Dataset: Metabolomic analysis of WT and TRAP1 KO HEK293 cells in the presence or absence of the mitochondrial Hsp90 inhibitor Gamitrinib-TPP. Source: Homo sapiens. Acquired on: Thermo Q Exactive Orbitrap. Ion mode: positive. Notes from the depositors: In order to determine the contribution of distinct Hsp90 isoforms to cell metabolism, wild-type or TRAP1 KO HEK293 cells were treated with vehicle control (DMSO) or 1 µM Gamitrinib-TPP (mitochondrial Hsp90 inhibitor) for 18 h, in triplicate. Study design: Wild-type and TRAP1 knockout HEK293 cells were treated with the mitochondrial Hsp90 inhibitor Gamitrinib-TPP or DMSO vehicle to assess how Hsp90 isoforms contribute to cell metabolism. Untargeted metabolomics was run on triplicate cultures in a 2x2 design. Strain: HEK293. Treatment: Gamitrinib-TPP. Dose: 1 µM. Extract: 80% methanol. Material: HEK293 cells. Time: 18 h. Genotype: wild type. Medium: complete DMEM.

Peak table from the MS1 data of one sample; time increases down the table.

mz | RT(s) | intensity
332.110 | 484 | 1.7e4
251.981 | 485 | 3.5e4
279.000 | 485 | 3.1e4
244.191 | 485 | 1.7e4
204.134 | 486 | 2.4e5
366.044 | 486 | 4.9e4
203.103 | 486 | 4.8e4
150.049 | 486 | 4.6e4
150.068 | 486 | 3.0e4
248.026 | 486 | 2.7e4
270.009 | 486 | 2.3e4
209.078 | 486 | 1.8e4
134.060 | 486 | 1.8e4
150.063 | 488 | 9.6e4
148.043 | 488 | 6.1e4
255.032 | 488 | 3.1e4
176.029 | 488 | 3.0e4
218.936 | 488 | 2.2e4
233.049 | 488 | 2.0e4
180.087 | 488 | 1.7e4
150.977 | 489 | 5.6e4
252.016 | 490 | 8.4e4
217.006 | 490 | 4.9e4
195.011 | 490 | 3.5e4
334.964 | 490 | 3.1e4
237.039 | 490 | 2.9e4
316.953 | 490 | 2.1e4
156.985 | 490 | 2.0e4
240.967 | 490 | 1.7e4
307.025 | 491 | 8.1e4
238.035 | 491 | 3.7e4
389.028 | 491 | 2.6e4
323.002 | 491 | 2.0e4
292.992 | 493 | 6.2e4
250.981 | 493 | 2.0e4
383.011 | 493 | 1.8e4
236.038 | 494 | 2.4e5
166.072 | 494 | 1.0e5
321.914 | 494 | 2.8e4
216.993 | 494 | 2.2e4
276.126 | 494 | 2.0e4
374.994 | 494 | 1.8e4
174.995 | 495 | 2.1e4
277.014 | 497 | 1.2e5
322.910 | 497 | 8.7e4
235.004 | 497 | 2.5e4
359.017 | 498 | 4.4e4
317.007 | 498 | 2.3e4
144.928 | 499 | 1.7e5
148.097 | 499 | 1.5e5
189.970 | 499 | 4.3e4
210.957 | 499 | 3.5e4
184.920 | 499 | 2.9e4
353.001 | 499 | 2.2e4
213.931 | 499 | 1.9e4
304.899 | 499 | 1.9e4
266.006 | 499 | 1.9e4
278.956 | 499 | 1.9e4
173.165 | 499 | 1.6e4
186.995 | 501 | 1.1e5
179.994 | 501 | 4.3e4
225.029 | 501 | 3.5e4
160.133 | 501 | 2.5e4
224.980 | 501 | 2.2e4
240.109 | 501 | 2.1e4
192.944 | 501 | 2.0e4
237.979 | 501 | 1.9e4
165.058 | 501 | 1.8e4
250.949 | 501 | 1.7e4
323.909 | 501 | 1.7e4
247.004 | 502 | 2.5e5
262.982 | 502 | 1.5e5
168.946 | 502 | 9.5e4
329.007 | 502 | 8.7e4
120.966 | 502 | 4.9e4
244.932 | 502 | 4.2e4
344.984 | 502 | 3.4e4
180.978 | 502 | 3.2e4
158.081 | 502 | 3.1e4
286.996 | 502 | 3.0e4
234.918 | 502 | 2.9e4
147.959 | 502 | 2.6e4
286.943 | 502 | 2.3e4
229.962 | 502 | 2.3e4
278.903 | 502 | 2.1e4
323.040 | 502 | 1.7e4
206.028 | 503 | 2.6e5
208.025 | 503 | 3.7e4
226.988 | 503 | 2.9e4
86.024 | 503 | 2.6e4
302.974 | 503 | 2.5e4
220.971 | 503 | 2.5e4
160.901 | 503 | 2.0e4
411.010 | 503 | 1.8e4
296.918 | 503 | 1.8e4
173.078 | 503 | 1.7e4
288.030 | 503 | 1.7e4
270.965 | 503 | 1.7e4
207.028 | 505 | 2.6e4
265.956 | 505 | 2.3e4
